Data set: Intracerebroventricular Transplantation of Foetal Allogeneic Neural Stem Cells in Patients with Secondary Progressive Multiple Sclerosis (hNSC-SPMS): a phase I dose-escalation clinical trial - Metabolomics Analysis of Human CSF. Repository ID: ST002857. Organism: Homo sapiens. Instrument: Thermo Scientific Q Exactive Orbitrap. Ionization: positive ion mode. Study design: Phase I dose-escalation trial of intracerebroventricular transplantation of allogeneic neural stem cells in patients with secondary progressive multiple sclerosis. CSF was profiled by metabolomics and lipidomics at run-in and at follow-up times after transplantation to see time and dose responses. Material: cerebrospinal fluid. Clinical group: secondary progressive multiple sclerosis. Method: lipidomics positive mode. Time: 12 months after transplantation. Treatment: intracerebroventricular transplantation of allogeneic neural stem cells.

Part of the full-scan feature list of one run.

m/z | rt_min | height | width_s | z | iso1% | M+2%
438.3790 | 2.60 | 2.8e4 | 132 | - | - | -
169.1336 | 2.60 | 2.8e4 | 39 | - | - | -
508.1900 | 2.62 | 6.1e4 | 6 | - | - | -
262.9816 | 2.62 | 4.7e4 | 52 | - | - | -
729.1870 | 2.64 | 6.7e4 | 5 | - | - | -
521.1835 | 2.64 | 4.6e4 | 32 | - | - | -
389.0153 | 2.64 | 2.3e4 | 33 | - | - | -
157.0973 | 2.64 | 2.1e4 | 93 | - | - | -
669.1538 | 2.66 | 1.3e5 | 6 | 1 | 40 | 35
321.3152 | 2.66 | 1.3e5 | 8 | - | - | -
247.0040 | 2.66 | 9.9e4 | 50 | - | - | -
647.1651 | 2.66 | 8.9e4 | 5 | - | - | -
312.3260 | 2.66 | 6.4e4 | 10 | - | - | -
396.3948 | 2.66 | 5.1e4 | 8 | - | - | -
329.0069 | 2.66 | 4.5e4 | 31 | - | - | -
136.7348 | 2.66 | 3.2e4 | 5 | - | - | -
154.0975 | 2.66 | 2.3e4 | 66 | - | - | -
197.1286 | 2.66 | 2.3e4 | 78 | - | - | -
781.1887 | 2.68 | 2.0e5 | 6 | 1 | 70 | 49
632.1923 | 2.68 | 1.3e5 | 27 | 1 | 31 | -
780.1898 | 2.68 | 1.1e5 | 9 | - | - | -
250.1778 | 2.68 | 2.4e4 | 23 | - | - | -
128.1072 | 2.68 | 2.3e4 | 42 | - | - | -
183.1129 | 2.68 | 2.2e4 | 57 | - | - | -
477.3683 | 2.68 | 2.2e4 | 8 | - | - | -
419.3155 | 2.71 | 1.4e5 | 10 | 1 | 33 | -
368.4250 | 2.71 | 4.6e4 | 16 | - | - | -
441.2968 | 2.71 | 2.6e4 | 7 | - | - | -
404.9929 | 2.71 | 1.9e4 | 12 | - | - | -
302.0581 | 2.71 | 1.7e4 | 12 | - | - | -
247.1666 | 2.73 | 3.2e4 | 57 | - | - | -
433.3314 | 2.75 | 5.2e4 | 9 | - | - | -
614.1646 | 2.75 | 4.2e4 | 13 | - | - | -
223.1442 | 2.75 | 1.8e4 | 34 | - | - | -
512.4160 | 2.75 | 1.8e4 | 10 | - | - | -
366.3733 | 2.77 | 1.3e5 | 12 | 1 | 25 | -
803.2063 | 2.77 | 6.8e4 | 9 | 1 | 71 | 58
473.2649 | 2.77 | 5.5e4 | 61 | 1 | 30 | -
745.1531 | 2.77 | 5.5e4 | 10 | - | - | -
746.1531 | 2.77 | 4.8e4 | 8 | 1 | 70 | -
767.1353 | 2.77 | 3.4e4 | 10 | 1 | 66 | -
711.4938 | 2.79 | 3.7e4 | 5 | - | - | -
583.2074 | 2.79 | 2.1e4 | 8 | - | - | -
891.2774 | 2.81 | 2.6e5 | 5 | 1 | 80 | 79
716.2290 | 2.81 | 2.4e5 | 7 | 1 | 67 | 51
850.2509 | 2.81 | 2.1e5 | 5 | 1 | 78 | 61
757.2556 | 2.81 | 1.4e5 | 7 | - | - | -
758.2561 | 2.81 | 1.1e5 | 7 | 1 | 57 | -
285.2425 | 2.81 | 2.0e4 | 18 | - | - | -
445.2333 | 2.81 | 1.4e4 | 10 | - | - | -
912.1965 | 2.84 | 5.5e4 | 9 | 1 | 84 | 72
953.2231 | 2.84 | 4.8e4 | 8 | 1 | 73 | 77
340.3576 | 2.84 | 3.5e4 | 8 | - | - | -
469.3289 | 2.84 | 3.0e4 | 8 | - | - | -
598.1999 | 2.84 | 2.5e4 | 21 | - | - | -
447.3470 | 2.86 | 2.0e5 | 9 | 1 | 29 | -
505.4003 | 2.86 | 5.3e4 | 9 | - | - | -
685.1854 | 2.90 | 4.6e4 | 9 | - | - | -
204.1164 | 2.90 | 4.1e4 | 21 | - | - | -
425.3627 | 2.90 | 2.8e4 | 7 | - | - | -
218.1752 | 2.90 | 1.7e4 | 20 | - | - | -
750.5583 | 2.92 | 7.0e4 | 8 | - | - | -
707.1693 | 2.92 | 4.1e4 | 8 | - | - | -
655.1943 | 2.92 | 3.6e4 | 7 | - | - | -
721.5069 | 2.95 | 2.1e5 | 8 | 1 | 52 | 12
664.4573 | 2.95 | 7.6e4 | 8 | - | - | -
242.1237 | 2.95 | 2.1e4 | 23 | - | - | -
195.0542 | 2.97 | 3.0e4 | 61 | - | - | -
394.3463 | 2.99 | 4.0e4 | 10 | - | - | -
852.2292 | 2.99 | 3.8e4 | 5 | - | - | -
894.2567 | 2.99 | 3.1e4 | 5 | - | - | -
551.6326 | 2.99 | 2.5e4 | 7 | - | - | -
226.1092 | 2.99 | 2.3e4 | 25 | - | - | -
303.0777 | 3.01 | 8.0e4 | 37 | - | - | -
244.1032 | 3.01 | 4.8e4 | 62 | - | - | -
322.9901 | 3.01 | 3.7e4 | 33 | - | - | -
202.1289 | 3.01 | 3.0e4 | 44 | - | - | -
228.0829 | 3.01 | 2.4e4 | 31 | - | - | -
459.2856 | 3.01 | 2.3e4 | 29 | - | - | -
166.0515 | 3.01 | 2.3e4 | 43 | - | - | -
258.9978 | 3.01 | 2.1e4 | 26 | - | - | -
204.1139 | 3.03 | 1.3e5 | 44 | - | - | -
326.0937 | 3.03 | 9.0e4 | 33 | 1 | 32 | -
241.0360 | 3.03 | 6.1e4 | 51 | - | - | -
261.1550 | 3.03 | 4.5e4 | 48 | - | - | -
201.0973 | 3.03 | 4.5e4 | 44 | - | - | -
319.0917 | 3.03 | 2.5e4 | 29 | - | - | -
519.3435 | 3.03 | 2.2e4 | 31 | - | - | -
265.1751 | 3.03 | 2.0e4 | 23 | - | - | -
202.0562 | 3.03 | 1.6e4 | 12 | - | - | -
348.1241 | 3.03 | 1.6e4 | 9 | - | - | -
221.1235 | 3.05 | 2.4e5 | 64 | 1 | 13 | 17
760.5848 | 3.05 | 1.0e5 | 7 | - | - | -
142.0350 | 3.05 | 5.8e4 | 51 | - | - | -
140.9858 | 3.05 | 4.5e4 | 52 | - | - | -
222.0051 | 3.05 | 2.9e4 | 44 | - | - | -
325.0233 | 3.05 | 2.5e4 | 43 | - | - | -
163.0636 | 3.05 | 2.2e4 | 34 | - | - | -
183.0480 | 3.05 | 1.6e4 | 20 | - | - | -
219.0302 | 3.08 | 1.1e5 | 55 | - | - | -
158.0127 | 3.08 | 7.8e4 | 64 | - | - | -
200.9967 | 3.08 | 4.7e4 | 59 | - | - | -
303.1140 | 3.08 | 3.7e4 | 34 | - | - | -
200.0959 | 3.08 | 3.4e4 | 43 | - | - | -
180.9785 | 3.08 | 2.7e4 | 43 | - | - | -
227.1060 | 3.08 | 2.6e4 | 46 | - | - | -
284.0465 | 3.08 | 2.5e4 | 30 | - | - | -
219.1442 | 3.08 | 2.5e4 | 43 | - | - | -
187.0565 | 3.08 | 2.2e4 | 29 | - | - | -
186.0858 | 3.08 | 1.9e4 | 27 | - | - | -
277.0083 | 3.08 | 1.8e4 | 18 | - | - | -
331.1071 | 3.08 | 1.8e4 | 17 | - | - | -
227.0562 | 3.08 | 1.7e4 | 21 | - | - | -
168.1132 | 3.08 | 1.7e4 | 39 | - | - | -
241.0858 | 3.10 | 1.3e5 | 77 | - | - | -
367.0703 | 3.10 | 6.8e4 | 48 | 1 | 27 | -
319.0554 | 3.10 | 6.8e4 | 38 | - | - | -
179.0765 | 3.10 | 5.4e4 | 51 | - | - | -
247.1140 | 3.10 | 5.2e4 | 44 | - | - | -
216.0909 | 3.10 | 4.1e4 | 50 | - | - | -
221.1599 | 3.10 | 2.9e4 | 38 | - | - | -
206.0276 | 3.10 | 2.7e4 | 39 | - | - | -
328.0909 | 3.10 | 2.7e4 | 27 | - | - | -
304.0788 | 3.10 | 2.4e4 | 31 | - | - | -
377.0797 | 3.10 | 2.3e4 | 29 | - | - | -
348.0988 | 3.10 | 1.8e4 | 16 | - | - | -
345.1246 | 3.12 | 2.7e5 | 37 | 1 | 31 | 26
199.9992 | 3.12 | 1.7e5 | 62 | - | - | -
361.1022 | 3.12 | 1.4e5 | 37 | 1 | 25 | 14
342.0713 | 3.12 | 6.9e4 | 38 | - | - | -
260.1535 | 3.12 | 6.0e4 | 47 | - | - | -
139.9880 | 3.12 | 5.2e4 | 55 | - | - | -
158.0490 | 3.12 | 4.8e4 | 55 | - | - | -
185.0859 | 3.12 | 4.2e4 | 57 | - | - | -
261.1204 | 3.12 | 3.6e4 | 47 | - | - | -
199.0756 | 3.12 | 3.5e4 | 59 | - | - | -
279.1118 | 3.12 | 3.0e4 | 50 | - | - | -
285.0664 | 3.12 | 2.8e4 | 34 | - | - | -
198.9892 | 3.12 | 2.6e4 | 34 | - | - | -
183.0116 | 3.12 | 2.5e4 | 33 | - | - | -
282.0135 | 3.12 | 2.1e4 | 17 | - | - | -
237.0647 | 3.12 | 2.1e4 | 29 | - | - | -
317.0223 | 3.12 | 1.9e4 | 26 | - | - | -
266.1715 | 3.12 | 1.8e4 | 30 | - | - | -
162.0666 | 3.12 | 1.8e4 | 33 | - | - | -
218.1066 | 3.14 | 9.4e4 | 51 | - | - | -
177.0799 | 3.14 | 5.5e4 | 46 | - | - | -
184.0569 | 3.14 | 3.6e4 | 46 | - | - | -
258.1380 | 3.14 | 2.7e4 | 37 | - | - | -
181.0146 | 3.14 | 2.5e4 | 48 | - | - | -
222.0925 | 3.14 | 2.4e4 | 35 | - | - | -
297.2427 | 3.14 | 1.9e4 | 14 | - | - | -
172.0970 | 3.14 | 1.6e4 | 17 | - | - | -
218.0324 | 3.16 | 4.8e4 | 56 | - | - | -
217.1113 | 3.16 | 3.3e4 | 46 | - | - | -
240.9864 | 3.16 | 2.1e4 | 25 | - | - | -
610.1841 | 3.16 | 2.0e4 | 40 | - | - | -
170.1652 | 3.16 | 1.6e4 | 17 | - | - | -
721.5067 | 3.18 | 2.6e5 | 8 | 1 | 48 | 13
203.0879 | 3.18 | 1.5e5 | 44 | - | - | -
265.1681 | 3.18 | 1.1e5 | 43 | - | - | -
680.4805 | 3.18 | 7.9e4 | 8 | 1 | 49 | -
220.0947 | 3.18 | 7.2e4 | 44 | - | - | -
764.5743 | 3.18 | 4.5e4 | 8 | - | - | -
219.0542 | 3.18 | 2.8e4 | 51 | - | - | -
158.9725 | 3.18 | 2.8e4 | 57 | - | - | -
305.0751 | 3.18 | 2.5e4 | 26 | - | - | -
205.0671 | 3.18 | 2.4e4 | 40 | - | - | -
279.1481 | 3.21 | 1.7e5 | 48 | - | - | -
199.0013 | 3.21 | 1.1e5 | 73 | - | - | -
750.5584 | 3.21 | 1.1e5 | 8 | 1 | 50 | -
176.9831 | 3.21 | 3.4e4 | 55 | - | - | -
321.0801 | 3.21 | 2.7e4 | 33 | - | - | -
200.0232 | 3.21 | 2.5e4 | 37 | - | - | -
265.1434 | 3.21 | 2.3e4 | 109 | - | - | -
205.1172 | 3.21 | 2.2e4 | 42 | - | - | -
141.9835 | 3.21 | 2.1e4 | 56 | - | - | -
361.0776 | 3.21 | 1.9e4 | 18 | - | - | -
177.0435 | 3.23 | 1.5e5 | 53 | - | - | -
550.6289 | 3.23 | 1.2e5 | 9 | 1 | 47 | -
512.5041 | 3.23 | 7.5e4 | 8 | - | - | -
175.0643 | 3.23 | 7.3e4 | 50 | - | - | -
301.0448 | 3.23 | 6.2e4 | 33 | - | - | -
237.1010 | 3.23 | 5.7e4 | 56 | - | - | -
159.0190 | 3.23 | 4.1e4 | 53 | - | - | -
260.0808 | 3.23 | 3.7e4 | 56 | - | - | -
244.0607 | 3.23 | 2.9e4 | 43 | - | - | -
219.1269 | 3.23 | 2.9e4 | 44 | - | - | -
203.0340 | 3.23 | 2.3e4 | 42 | - | - | -
300.0243 | 3.23 | 2.1e4 | 30 | - | - | -
570.4580 | 3.23 | 1.9e4 | 30 | - | - | -
179.0478 | 3.23 | 1.8e4 | 37 | - | - | -
345.0996 | 3.25 | 6.2e4 | 39 | 1 | 35 | -
183.0616 | 3.25 | 5.7e4 | 51 | - | - | -
264.1475 | 3.25 | 4.0e4 | 50 | - | - | -
277.1689 | 3.25 | 3.1e4 | 47 | - | - | -
607.5662 | 3.25 | 2.4e4 | 5 | - | - | -
642.6033 | 3.25 | 2.3e4 | 5 | - | - | -
263.1453 | 3.27 | 9.4e4 | 48 | - | - | -
235.1219 | 3.27 | 6.5e4 | 50 | - | - | -
244.1145 | 3.27 | 2.7e4 | 44 | - | - | -
220.0277 | 3.27 | 2.2e4 | 35 | - | - | -
303.0526 | 3.27 | 2.1e4 | 27 | - | - | -
161.0144 | 3.27 | 1.6e4 | 26 | - | - | -
237.1375 | 3.29 | 5.9e4 | 51 | - | - | -
221.0872 | 3.29 | 5.0e4 | 56 | - | - | -
239.1260 | 3.29 | 4.3e4 | 43 | - | - | -
551.5036 | 3.29 | 3.6e4 | 8 | - | - | -
221.0988 | 3.29 | 3.2e4 | 44 | - | - | -
279.1231 | 3.29 | 2.4e4 | 42 | - | - | -
217.0750 | 3.29 | 1.9e4 | 26 | - | - | -
186.1490 | 3.29 | 1.6e4 | 9 | - | - | -
218.0701 | 3.31 | 1.1e5 | 56 | - | - | -
540.5354 | 3.31 | 9.0e4 | 8 | 1 | 37 | -
219.0654 | 3.31 | 4.2e4 | 46 | - | - | -
241.1228 | 3.31 | 3.7e4 | 43 | - | - | -
279.1844 | 3.31 | 3.5e4 | 47 | - | - | -
160.0456 | 3.31 | 3.3e4 | 52 | - | - | -
266.1449 | 3.31 | 2.6e4 | 42 | - | - | -
161.0408 | 3.31 | 2.2e4 | 35 | - | - | -
221.1346 | 3.31 | 2.0e4 | 29 | - | - | -
263.0916 | 3.34 | 3.5e4 | 44 | - | - | -
280.1513 | 3.34 | 2.1e4 | 37 | - | - | -
144.1020 | 3.34 | 1.8e4 | 110 | - | - | -
198.0802 | 3.34 | 1.8e4 | 33 | - | - | -
579.5349 | 3.36 | 7.8e4 | 7 | - | - | -
614.5720 | 3.36 | 6.0e4 | 7 | - | - | -
201.1085 | 3.36 | 2.1e4 | 38 | - | - | -
169.1336 | 3.36 | 1.6e4 | 23 | - | - | -
601.4868 | 3.38 | 3.6e4 | 26 | - | - | -
160.0168 | 3.38 | 2.8e4 | 59 | - | - | -
568.5663 | 3.40 | 4.5e4 | 7 | - | - | -
656.5822 | 3.40 | 4.4e4 | 5 | - | - | -
205.0858 | 3.40 | 4.1e4 | 86 | - | - | -
199.0392 | 3.40 | 3.9e4 | 52 | - | - | -
259.0966 | 3.40 | 2.3e4 | 40 | - | - | -
176.0232 | 3.40 | 2.3e4 | 46 | - | - | -
381.2976 | 3.40 | 2.1e4 | 10 | - | - | -
642.6030 | 3.42 | 6.1e4 | 7 | - | - | -
607.5657 | 3.42 | 6.1e4 | 7 | - | - | -
341.3052 | 3.42 | 3.8e4 | 30 | - | - | -
738.5915 | 3.42 | 2.8e4 | 21 | - | - | -
255.1032 | 3.42 | 2.0e4 | 29 | - | - | -
496.3400 | 3.42 | 1.6e4 | 10 | - | - | -
647.4587 | 3.45 | 8.8e4 | 7 | 1 | 54 | -
1055.2974 | 3.45 | 4.7e4 | 9 | 1 | 95 | -
358.0661 | 3.45 | 1.8e4 | 13 | - | - | -
202.0676 | 3.45 | 1.5e4 | 12 | - | - | -
282.1227 | 3.45 | 1.5e4 | 9 | - | - | -
1129.3164 | 3.49 | 6.2e4 | 7 | 1 | 94 | 76
1128.3153 | 3.49 | 4.9e4 | 7 | - | - | -
266.1196 | 3.49 | 2.0e4 | 38 | - | - | -
156.1020 | 3.49 | 1.6e4 | 24 | - | - | -
660.6140 | 3.51 | 1.2e5 | 17 | 1 | 52 | 17
300.9463 | 3.51 | 9.0e4 | 55 | - | - | -
1203.3359 | 3.51 | 5.5e4 | 7 | 1 | 83 | 68
284.9723 | 3.53 | 1.7e5 | 59 | - | - | -
423.2141 | 3.53 | 9.4e4 | 94 | - | - | -
186.9956 | 3.53 | 7.1e4 | 72 | - | - | -
202.9693 | 3.53 | 5.9e4 | 59 | - | - | -
236.0725 | 3.53 | 3.7e4 | 47 | - | - | -
218.9433 | 3.53 | 3.6e4 | 56 | - | - | -
136.9402 | 3.53 | 3.1e4 | 46 | - | - | -
316.9203 | 3.53 | 2.8e4 | 55 | - | - | -
351.0014 | 3.53 | 1.8e4 | 56 | - | - | -
363.1566 | 3.55 | 4.3e4 | 63 | - | - | -
685.6358 | 3.55 | 3.1e4 | 18 | - | - | -
269.0691 | 3.55 | 1.6e4 | 23 | - | - | -
433.0046 | 3.58 | 5.7e4 | 72 | - | - | -
239.0757 | 3.58 | 3.4e4 | 30 | - | - | -
203.0626 | 3.58 | 2.8e4 | 42 | - | - | -
457.1365 | 3.58 | 2.1e4 | 43 | - | - | -
657.6047 | 3.58 | 2.1e4 | 9 | - | - | -
260.9280 | 3.58 | 1.9e4 | 14 | - | - | -
493.1007 | 3.58 | 1.6e4 | 76 | - | - | -
381.1672 | 3.60 | 1.8e5 | 80 | 1 | 24 | -
489.2248 | 3.60 | 1.1e5 | 96 | 1 | 37 | -
530.9818 | 3.60 | 7.4e4 | 53 | - | - | -
727.6816 | 3.60 | 6.5e4 | 20 | - | - | -
515.0078 | 3.60 | 5.5e4 | 69 | - | - | -
728.6842 | 3.60 | 5.4e4 | 13 | - | - | -
674.6293 | 3.60 | 4.3e4 | 13 | 1 | 60 | -
597.0109 | 3.60 | 3.0e4 | 57 | - | - | -
424.2174 | 3.60 | 2.8e4 | 72 | - | - | -
382.9494 | 3.60 | 2.6e4 | 29 | - | - | -
710.9613 | 3.60 | 2.3e4 | 37 | - | - | -
156.0421 | 3.60 | 2.2e4 | 21 | - | - | -
679.0133 | 3.60 | 2.0e4 | 33 | - | - | -
496.4209 | 3.60 | 1.7e4 | 8 | - | - | -
644.9326 | 3.60 | 1.7e4 | 38 | - | - | -
570.1892 | 3.60 | 1.5e4 | 34 | - | - | -
441.2248 | 3.62 | 1.9e5 | 94 | 1 | 28 | -
769.6737 | 3.62 | 1.3e5 | 17 | 1 | 61 | 25
448.9785 | 3.62 | 7.9e4 | 55 | - | - | -
768.7070 | 3.62 | 6.3e4 | 7 | 1 | 53 | -
782.7228 | 3.62 | 6.0e4 | 7 | - | - | -
804.7105 | 3.62 | 5.7e4 | 13 | 1 | 55 | -
471.2143 | 3.62 | 4.3e4 | 59 | - | - | -
794.7227 | 3.62 | 3.8e4 | 5 | - | - | -
612.9846 | 3.62 | 3.8e4 | 59 | - | - | -
628.9585 | 3.62 | 3.1e4 | 98 | - | - | -
694.9875 | 3.62 | 2.5e4 | 44 | - | - | -
699.6499 | 3.62 | 2.3e4 | 18 | - | - | -
452.3945 | 3.62 | 1.8e4 | 39 | - | - | -
483.2719 | 3.64 | 7.9e4 | 68 | - | - | -
546.9557 | 3.64 | 6.8e4 | 50 | - | - | -
464.9525 | 3.64 | 6.3e4 | 48 | - | - | -
562.9293 | 3.64 | 3.6e4 | 38 | - | - | -
480.9266 | 3.64 | 3.0e4 | 29 | - | - | -
796.7381 | 3.66 | 8.5e4 | 7 | 1 | 53 | -
810.7540 | 3.66 | 6.7e4 | 7 | 1 | 59 | -
822.7533 | 3.66 | 3.9e4 | 10 | - | - | -
366.9756 | 3.66 | 3.4e4 | 59 | - | - | -
453.2247 | 3.66 | 2.6e4 | 57 | - | - | -
353.2665 | 3.66 | 1.3e4 | 8 | - | - | -
824.7694 | 3.68 | 1.0e5 | 7 | 1 | 55 | -
850.7846 | 3.68 | 4.2e4 | 10 | 1 | 62 | -
559.4937 | 3.68 | 2.7e4 | 38 | - | - | -
416.2150 | 3.68 | 2.5e4 | 126 | - | - | -
342.1781 | 3.68 | 2.1e4 | 69 | - | - | -
551.5029 | 3.68 | 1.6e4 | 5 | - | - | -
433.3312 | 3.68 | 1.5e4 | 31 | - | - | -
168.0373 | 3.68 | 1.3e4 | 63 | - | - | -
184.1890 | 3.71 | 7.1e4 | 91 | - | - | -
902.8158 | 3.71 | 5.1e4 | 10 | 1 | 60 | -
876.8003 | 3.71 | 3.8e4 | 9 | - | - | -
838.7858 | 3.71 | 3.4e4 | 7 | - | - | -
261.1484 | 3.71 | 2.6e4 | 96 | - | - | -
441.1897 | 3.71 | 2.5e4 | 38 | - | - | -
546.3997 | 3.71 | 1.6e4 | 12 | - | - | -
968.7694 | 3.73 | 6.2e4 | 7 | 1 | 66 | -
852.8002 | 3.73 | 4.9e4 | 7 | - | - | -
768.4107 | 3.73 | 1.6e4 | 33 | - | - | -
136.0838 | 3.73 | 1.3e4 | 34 | - | - | -
413.2322 | 3.75 | 3.3e4 | 90 | - | - | -
170.1733 | 3.75 | 2.8e4 | 91 | - | - | -
467.2432 | 3.75 | 2.7e4 | 74 | - | - | -
531.2721 | 3.75 | 2.6e4 | 65 | - | - | -
227.0832 | 3.75 | 2.1e4 | 68 | - | - | -
131.1625 | 3.75 | 1.5e4 | 36 | - | - | -
372.3191 | 3.75 | 1.4e4 | 9 | - | - | -
540.5352 | 3.75 | 1.3e4 | 13 | - | - | -
431.2429 | 3.77 | 1.1e5 | 83 | - | - | -
448.2693 | 3.77 | 9.1e4 | 85 | - | - | -
972.8984 | 3.77 | 7.2e4 | 17 | 1 | 70 | 38
192.1098 | 3.77 | 6.2e4 | 83 | - | - | -
173.0961 | 3.77 | 4.4e4 | 82 | - | - | -
311.3137 | 3.77 | 2.1e4 | 51 | - | - | -
279.2318 | 3.77 | 1.7e4 | 42 | - | - | -
181.1700 | 3.77 | 1.3e4 | 17 | - | - | -
523.0968 | 3.77 | 1.2e4 | 14 | - | - | -
661.3576 | 3.79 | 2.6e4 | 74 | - | - | -
413.1918 | 3.79 | 1.3e4 | 16 | - | - | -
937.8605 | 3.82 | 8.9e4 | 20 | 1 | 77 | 41
575.1051 | 3.82 | 1.8e4 | 29 | - | - | -
421.2500 | 3.82 | 1.8e4 | 39 | - | - | -
379.1304 | 3.82 | 1.6e4 | 37 | - | - | -
501.0861 | 3.82 | 1.4e4 | 23 | - | - | -
322.3186 | 3.82 | 1.3e4 | 20 | - | - | -
706.2101 | 3.82 | 1.2e4 | 7 | - | - | -
1081.9583 | 3.82 | 1.2e4 | 7 | - | - | -
449.1487 | 3.82 | 1.2e4 | 7 | - | - | -
574.3163 | 3.84 | 6.6e4 | 81 | - | - | -
252.1673 | 3.84 | 4.6e4 | 86 | - | - | -
1116.9952 | 3.84 | 2.2e4 | 14 | 1 | 100 | 75
457.1987 | 3.84 | 1.7e4 | 34 | - | - | -
430.2435 | 3.84 | 1.5e4 | 27 | - | - | -
240.2322 | 3.84 | 1.5e4 | 9 | - | - | -
420.3190 | 3.84 | 1.3e4 | 7 | - | - | -
256.0459 | 3.84 | 1.3e4 | 13 | - | - | -
764.1775 | 3.84 | 1.2e4 | 13 | - | - | -
285.2423 | 3.84 | 1.2e4 | 21 | - | - | -
154.0974 | 3.84 | 1.2e4 | 17 | - | - | -
412.1883 | 3.86 | 5.0e4 | 73 | - | - | -
394.1796 | 3.86 | 4.3e4 | 83 | - | - | -
449.2731 | 3.86 | 2.7e4 | 80 | - | - | -
344.3522 | 3.86 | 1.8e4 | 33 | - | - | -
329.1746 | 3.86 | 1.3e4 | 10 | - | - | -
252.1311 | 3.86 | 1.1e4 | 20 | - | - | -
158.1540 | 3.88 | 1.8e4 | 77 | - | - | -
556.4420 | 3.88 | 1.4e4 | 13 | - | - | -
357.1398 | 3.88 | 1.4e4 | 21 | - | - | -
189.0909 | 3.88 | 1.3e4 | 27 | - | - | -
135.0837 | 3.88 | 1.2e4 | 14 | - | - | -
378.2178 | 3.90 | 7.1e4 | 78 | - | - | -
260.9280 | 3.90 | 1.5e4 | 10 | - | - | -
155.1179 | 3.92 | 1.3e4 | 18 | - | - | -
374.2326 | 3.92 | 1.3e4 | 18 | - | - | -
590.4259 | 3.92 | 1.2e4 | 17 | - | - | -
316.3211 | 3.95 | 4.7e4 | 47 | - | - | -
432.2464 | 3.95 | 3.1e4 | 72 | - | - | -
198.1488 | 3.95 | 1.7e4 | 26 | - | - | -
208.1333 | 3.95 | 1.4e4 | 14 | - | - | -
1285.1847 | 3.97 | 1.4e4 | 13 | - | - | -
205.0037 | 3.99 | 4.1e4 | 86 | - | - | -
387.1802 | 4.01 | 2.1e4 | 70 | - | - | -
283.0304 | 4.01 | 1.1e4 | 7 | - | - | -
437.2090 | 4.01 | 1.1e4 | 7 | - | - | -
794.4466 | 4.05 | 1.7e4 | 61 | - | - | -
181.0719 | 4.05 | 1.1e4 | 10 | - | - | -
